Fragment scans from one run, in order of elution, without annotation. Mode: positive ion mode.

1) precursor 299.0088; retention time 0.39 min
vs [70-100%]	135.002
s [30-70%]	299.008
w [0-10%]	217.006

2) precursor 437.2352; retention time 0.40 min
vs [70-100%]	114.892,294.871
s [30-70%]	112.892,136.938,138.935,191.010,296.873,339.000,355.007
m [10-30%]	191.038,272.830,278.900,354.980,355.130

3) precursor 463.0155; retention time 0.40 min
vs [70-100%]	299.010,463.011
s [30-70%]	112.895,116.888,135.004,136.941,166.951,292.871,294.873,299.046,306.911,307.016,364.909,380.914

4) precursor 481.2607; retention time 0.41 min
vs [70-100%]	136.940
s [30-70%]	218.943,300.946,316.920
m [10-30%]	234.917,382.948,398.921
w [0-10%]	202.968,284.972

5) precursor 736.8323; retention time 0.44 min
vs [70-100%]	736.837
s [30-70%]	294.872,556.862,638.860
m [10-30%]	136.940,278.901,292.874,316.920,392.906,458.878,474.852,540.884,556.907,572.833

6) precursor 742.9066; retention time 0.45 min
vs [70-100%]	562.930,742.908
s [30-70%]	300.947,316.919,464.952,480.927,578.902
m [10-30%]	136.940,218.943,284.973,382.950,398.922,546.957,644.932

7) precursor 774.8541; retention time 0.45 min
vs [70-100%]	316.921,496.902,594.875,774.853
s [30-70%]	480.929,578.903,676.878
m [10-30%]	218.943,234.917,300.947,332.894,398.923,414.897,512.875

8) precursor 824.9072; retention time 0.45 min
vs [70-100%]	824.911
s [30-70%]	300.946,464.952,480.926,562.926,644.932
m [10-30%]	218.943,316.920,382.950,398.922,546.957,660.906,726.934
w [0-10%]	284.972

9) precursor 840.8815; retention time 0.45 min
vs [70-100%]	840.886
s [30-70%]	300.947,316.921,480.927,562.930,578.905,660.906,742.913
m [10-30%]	218.943,398.922,464.952,496.904,644.937,676.880

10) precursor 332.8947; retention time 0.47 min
vs [70-100%]	136.940
s [30-70%]	234.917
m [10-30%]	332.893

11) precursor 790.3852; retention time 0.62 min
vs [70-100%]	387.179
s [30-70%]	404.206,453.165
m [10-30%]	415.210,432.235,454.174,790.392
w [0-10%]	105.069,267.125,369.171,375.154,375.195,376.169,437.194

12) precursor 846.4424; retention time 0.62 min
vs [70-100%]	415.209
s [30-70%]	432.235
m [10-30%]	119.085,281.138,846.437
w [0-10%]	135.080

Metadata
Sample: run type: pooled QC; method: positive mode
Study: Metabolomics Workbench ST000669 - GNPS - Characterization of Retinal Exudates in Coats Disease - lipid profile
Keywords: Metabolomics Workbench, ST000669, MS analysis
